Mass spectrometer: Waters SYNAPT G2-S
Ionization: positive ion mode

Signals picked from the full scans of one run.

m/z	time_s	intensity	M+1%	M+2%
333.207	394	8.6e2	-	-
351.216	394	7.8e2	-	-
333.170	394	7.6e2	-	-
245.153	399	2.5e3	-	-
265.142	399	2.5e3	-	-
141.070	399	1.7e3	-	-
263.164	399	1.7e3	-	-
233.153	399	1.5e3	-	-
323.183	399	1.4e3	-	-
241.196	399	1.4e3	-	-
297.183	399	1.3e3	-	-
249.148	399	1.3e3	-	-
157.102	399	1.3e3	-	-
261.148	399	1.2e3	-	-
319.153	399	1.1e3	-	-
389.196	399	7.9e2	-	-
229.087	399	7.7e2	-	-
353.247	399	6.7e2	-	-
139.055	402	2.3e3	-	-
425.179	402	1.4e3	-	-
275.201	402	1.3e3	-	-
531.220	402	1.1e3	-	-
303.196	402	1.0e3	-	-
291.158	402	8.2e2	-	-
531.256	402	8.0e2	-	-
138.056	406	2.5e3	-	-
189.164	406	1.6e3	-	-
221.155	406	1.6e3	-	-
360.217	406	1.6e3	-	-
353.194	406	1.4e3	-	-
315.195	406	1.3e3	-	-
595.348	406	8.5e2	-	-
207.138	406	8.3e2	-	-
305.176	406	5.6e2	-	-
259.131	406	5.1e2	-	-
259.170	406	4.4e2	-	-
483.221	411	1.9e3	-	-
193.122	411	1.2e3	-	-
275.162	411	1.2e3	-	-
463.193	411	1.0e3	-	-
521.275	411	9.4e2	-	-
237.185	411	8.9e2	-	-
354.135	411	8.4e2	-	-
181.072	411	6.2e2	-	-
195.138	411	5.7e2	-	-
121.066	411	5.2e2	-	-
324.120	414	1.9e3	-	-
337.253	414	1.7e3	-	-
265.179	414	1.3e3	-	-
273.185	414	1.1e3	-	-
425.214	414	9.2e2	-	-
465.209	414	8.9e2	-	-
283.170	414	7.1e2	-	-
382.259	419	2.3e3	-	-
391.208	419	2.2e3	-	-
331.191	419	1.9e3	-	-
275.124	419	1.6e3	-	-
415.193	419	1.6e3	-	-
217.123	419	1.5e3	-	-
175.149	419	1.3e3	-	-
187.149	419	1.1e3	-	-
379.211	419	8.7e2	-	-
375.179	419	6.4e2	-	-
227.070	423	2.0e3	-	-
243.211	423	1.8e3	-	-
344.189	423	1.7e3	-	-
467.225	423	1.1e3	-	-
377.229	423	9.8e2	-	-
414.270	423	7.8e2	-	-
309.205	423	7.6e2	-	-
337.199	423	5.0e2	-	-
539.285	423	4.7e2	-	-
609.361	428	2.3e3	-	-
631.344	428	2.3e3	41	-
215.180	428	2.1e3	-	-
479.225	428	1.8e3	-	-
455.225	428	1.8e3	-	-
185.132	428	1.5e3	-	-
347.185	428	1.0e3	-	-
259.095	428	7.9e2	-	-
261.184	428	7.4e2	-	-
335.183	428	6.8e2	-	-
395.168	431	2.0e3	-	-
163.149	431	1.4e3	-	-
321.258	435	1.4e3	-	-
533.314	435	9.5e2	-	-
537.262	435	5.8e2	-	-
229.195	435	5.2e2	-	-
373.274	439	2.0e3	-	-
337.252	439	1.8e3	-	-
491.261	439	1.4e3	-	-
446.289	439	1.4e3	-	-
523.286	439	9.0e2	-	-
184.887	439	7.1e2	-	-
471.256	439	6.4e2	-	-
515.281	439	4.5e2	-	-
297.183	439	4.3e2	-	-
493.239	439	3.0e2	-	-
279.232	443	1.7e3	-	-
281.187	443	8.4e2	-	-
337.237	443	6.9e2	-	-
308.208	443	6.9e2	-	-
144.993	443	5.6e2	-	-
220.113	443	5.2e2	-	-
142.989	443	3.0e2	-	-
110.010	443	2.3e2	-	-
203.180	448	2.1e3	-	-
152.063	448	1.6e3	-	-
495.254	448	8.8e2	-	-
153.067	448	3.3e2	-	-
310.272	451	2.4e3	-	-
465.211	451	7.8e2	-	-
195.088	451	3.2e2	-	-
288.922	451	2.9e2	-	-
405.174	451	2.6e2	-	-
237.148	456	2.4e3	-	-
405.225	456	1.9e3	-	-
149.024	456	6.9e2	-	-
464.285	456	5.2e2	-	-
361.199	456	3.3e2	-	-
245.100	456	3.2e2	-	-
119.958	456	3.2e2	-	-
504.275	456	2.6e2	-	-
221.163	456	2.3e2	-	-
493.278	459	2.0e3	-	-
537.301	459	1.1e3	-	-
443.201	459	8.4e2	-	-
219.137	459	4.3e2	-	-
319.227	459	4.0e2	-	-
305.210	459	2.4e2	-	-
161.095	459	2.4e2	-	-
178.123	459	2.2e2	-	-
268.264	463	2.0e3	-	-
205.122	463	2.9e2	-	-
263.160	463	2.7e2	-	-
345.204	467	5.5e2	-	-
243.884	467	4.7e2	-	-
403.209	467	3.0e2	-	-
138.972	467	2.7e2	-	-
135.971	467	2.5e2	-	-
350.254	471	1.9e3	32	-
421.220	471	1.3e3	-	-
194.118	471	8.0e2	-	-
109.970	471	2.6e2	-	-
311.128	471	2.4e2	-	-
245.151	471	2.2e2	-	-
140.995	475	7.4e2	-	-
293.173	475	3.5e2	-	-
171.121	475	2.2e2	-	-
272.296	479	1.6e3	-	-
235.168	479	5.9e2	-	-
251.162	479	4.7e2	-	-
310.202	479	3.3e2	-	-
112.967	479	3.1e2	-	-
259.166	479	2.4e2	-	-
305.177	479	2.3e2	-	-
162.964	479	2.3e2	-	-
329.230	484	9.2e2	-	-
156.044	484	6.5e2	-	-
277.180	484	2.8e2	-	-
327.195	484	2.4e2	-	-
195.091	484	1.8e2	-	-
353.209	487	1.3e3	-	-
101.965	487	4.6e2	-	-
132.055	487	3.7e2	-	-
116.962	487	2.9e2	-	-
285.132	487	2.2e2	-	-
351.214	490	6.9e2	-	-
256.300	490	5.8e2	-	-
280.100	490	4.7e2	-	-
116.974	490	3.2e2	-	-
332.096	490	2.0e2	-	-
109.075	490	1.9e2	-	-
140.988	490	1.4e2	-	-
117.960	495	1.4e3	-	-
283.190	495	4.4e2	-	-
133.976	495	4.3e2	-	-
333.153	495	3.0e2	-	-
107.061	495	1.9e2	-	-
395.239	499	1.9e3	-	-
367.245	499	1.7e3	-	-
249.183	499	9.6e2	-	-
143.960	499	7.4e2	-	-
291.191	499	3.3e2	-	-
138.982	499	2.7e2	-	-
140.962	499	2.5e2	-	-
157.083	499	2.4e2	-	-
164.931	499	2.3e2	-	-
100.014	499	2.1e2	-	-
271.188	503	2.5e3	-	-
241.178	503	1.4e3	-	-
140.069	503	6.4e2	-	-
215.890	503	5.2e2	-	-
436.343	503	4.2e2	-	-
235.206	503	3.3e2	-	-
305.210	503	1.7e2	-	-
299.219	507	1.9e3	-	-
167.988	507	5.9e2	-	-
385.179	507	5.8e2	-	-
329.206	507	5.1e2	-	-
220.111	507	4.4e2	-	-
321.205	507	4.0e2	-	-
361.145	507	3.9e2	-	-
114.980	507	3.5e2	-	-
724.420	507	2.9e2	-	-
153.065	507	2.8e2	-	-
137.967	507	2.2e2	-	-
280.096	507	2.0e2	-	-
145.106	507	2.0e2	-	-
163.098	507	2.0e2	-	-
120.082	507	2.0e2	-	-
304.301	511	1.2e3	-	-
101.509	511	2.8e2	-	-
247.166	511	2.6e2	-	-
303.195	511	2.0e2	-	-
133.064	515	1.7e3	-	-
327.382	515	1.2e3	-	-
165.992	515	8.7e2	-	-
179.107	515	3.5e2	-	-
145.955	515	3.4e2	-	-
365.230	515	2.9e2	-	-
263.199	518	1.3e3	-	-
126.961	518	1.1e3	-	-
293.208	518	7.6e2	-	-
102.955	518	5.7e2	-	-
377.175	518	1.9e2	-	-
135.118	518	1.8e2	-	-
335.219	523	1.7e3	-	-
351.195	523	7.8e2	-	-
100.511	523	7.5e2	-	-
105.034	523	6.9e2	-	-
379.244	523	6.7e2	-	-
383.311	523	3.6e2	-	-
145.981	523	2.0e2	-	-
313.234	526	2.0e3	23	-
116.973	526	3.8e2	-	-
371.164	526	2.5e2	-	-
133.931	526	1.8e2	-	-
125.964	526	1.3e2	-	-
124.965	531	2.5e3	-	-
219.175	531	7.9e2	-	-
279.194	531	5.3e2	-	-
313.237	531	5.0e2	-	-
149.024	535	2.4e3	-	-
277.214	535	1.3e3	-	-
508.381	535	6.4e2	-	-
397.327	535	5.6e2	-	-
121.030	535	5.6e2	-	-
317.207	535	4.7e2	-	-
319.225	535	3.7e2	-	-
441.226	535	2.9e2	-	-
295.187	539	1.1e3	-	-
156.042	539	7.6e2	-	-
243.885	539	6.0e2	-	-
350.255	539	3.2e2	-	-
327.249	543	7.3e2	-	-
137.071	543	2.4e2	-	-
311.219	546	1.9e3	-	-
283.225	546	1.7e3	-	-
226.160	546	1.7e3	-	-
321.241	546	9.0e2	-	-
215.129	546	5.7e2	-	-
634.452	546	5.2e2	-	-
302.078	546	4.0e2	-	-
551.355	551	2.3e3	-	-
550.430	551	1.9e3	28	-
291.230	551	1.3e3	-	-
345.238	551	1.2e3	-	-
247.243	551	7.5e2	-	-
329.191	551	3.7e2	-	-
496.331	551	2.1e2	-	-
309.205	555	2.1e3	-	-
350.267	555	2.0e3	-	-
619.440	555	1.5e3	42	-
349.236	555	6.9e2	-	-
174.090	555	5.4e2	-	-
369.353	555	4.2e2	-	-
315.230	559	2.2e3	-	-
399.214	559	1.5e3	-	-
415.188	559	9.5e2	-	-
325.235	559	6.3e2	-	-
721.505	559	5.7e2	-	-
193.132	559	4.6e2	-	-
366.239	559	4.3e2	-	-
705.132	559	4.1e2	-	-
305.245	563	1.6e3	-	-
561.396	563	1.3e3	-	-
531.385	563	8.3e2	-	-
575.408	563	7.4e2	-	-
467.305	563	7.0e2	-	-
307.225	563	6.1e2	-	-
153.067	563	3.7e2	-	-
447.270	568	2.5e3	-	-
184.889	568	2.1e3	-	-
327.101	568	2.1e3	-	-
343.131	568	1.5e3	-	-
622.469	568	1.0e3	-	-
535.324	568	9.7e2	-	-
301.142	568	8.7e2	-	-
343.075	568	8.3e2	-	-
377.265	568	6.4e2	-	-
284.815	568	6.3e2	-	-
589.429	568	6.1e2	-	-
331.208	568	5.3e2	-	-
579.348	568	5.2e2	-	-
187.095	568	2.9e2	-	-
120.082	568	2.4e2	-	-
503.331	568	2.0e2	-	-
200.863	571	1.7e3	-	-
427.245	571	1.7e3	-	-
148.112	571	7.7e2	-	-
319.260	571	7.5e2	-	-
664.516	571	7.2e2	-	-
402.358	571	4.3e2	-	-
100.076	571	3.3e2	-	-
108.082	571	2.9e2	-	-
201.863	571	2.8e2	-	-
621.271	571	2.5e2	-	-
164.931	571	2.4e2	-	-
373.235	575	1.3e3	-	-
261.110	575	1.2e3	-	-
236.168	575	8.7e2	-	-
268.850	575	8.0e2	-	-
359.106	575	8.0e2	-	-
389.207	575	7.4e2	-	-
445.168	575	5.7e2	-	-
152.023	575	5.0e2	-	-
691.458	575	4.9e2	-	-
706.133	575	4.1e2	-	-
707.131	575	3.7e2	-	-
192.114	575	3.5e2	-	-
157.084	575	3.1e2	-	-
383.277	579	1.7e3	-	-
339.250	579	1.6e3	-	-
353.209	579	1.6e3	-	-
185.116	579	1.0e3	-	-
243.120	579	8.7e2	-	-
138.056	579	6.8e2	-	-
132.078	579	5.9e2	-	-
220.112	579	5.9e2	-	-
300.789	579	5.7e2	-	-
232.811	579	5.5e2	-	-
136.049	579	5.2e2	-	-
329.230	579	4.6e2	-	-
241.178	579	4.4e2	-	-
362.151	579	4.3e2	-	-
391.282	579	4.1e2	-	-
185.889	579	2.8e2	-	-
472.812	579	2.5e2	-	-
167.119	579	2.3e2	-	-
725.296	579	2.0e2	-	-
282.280	583	2.0e3	-	-
114.067	583	1.4e3	-	-
360.244	583	1.2e3	-	-
216.837	583	1.1e3	-	-
427.304	583	8.5e2	-	-
182.058	583	7.9e2	-	-
239.090	583	6.9e2	-	-
289.124	583	5.9e2	-	-
413.290	583	5.3e2	-	-
352.802	583	5.1e2	-	-
489.195	583	4.6e2	-	-
229.068	583	4.5e2	-	-
362.762	583	4.1e2	-	-
493.226	583	3.5e2	-	-
378.736	583	3.0e2	-	-
171.150	588	2.0e3	-	-
187.127	588	1.5e3	14	-
199.181	588	1.3e3	-	-
166.085	588	1.2e3	-	-
369.260	588	8.7e2	-	-
207.111	588	7.9e2	-	-
471.328	588	7.4e2	-	-
352.808	588	7.4e2	-	-
284.823	588	7.4e2	-	-
194.121	588	5.4e2	-	-
333.150	588	4.3e2	-	-
133.077	588	4.2e2	-	-
191.130	588	4.2e2	-	-
216.922	588	4.2e2	-	-
104.071	588	3.8e2	-	-
427.211	588	3.4e2	-	-
373.223	588	3.3e2	-	-
114.092	588	3.2e2	-	-
202.862	588	3.2e2	-	-
141.066	588	3.0e2	-	-
152.082	588	2.9e2	-	-
327.383	588	2.7e2	-	-
279.094	591	1.7e3	-	-
301.075	591	1.5e3	-	-
250.180	591	5.6e2	-	-
316.762	591	5.2e2	-	-
449.199	591	5.1e2	-	-
577.245	591	5.0e2	-	-
489.191	591	4.7e2	-	-
247.168	591	4.6e2	-	-
255.121	591	4.6e2	-	-
167.088	591	4.1e2	-	-
284.826	591	4.1e2	-	-
488.785	591	4.0e2	-	-
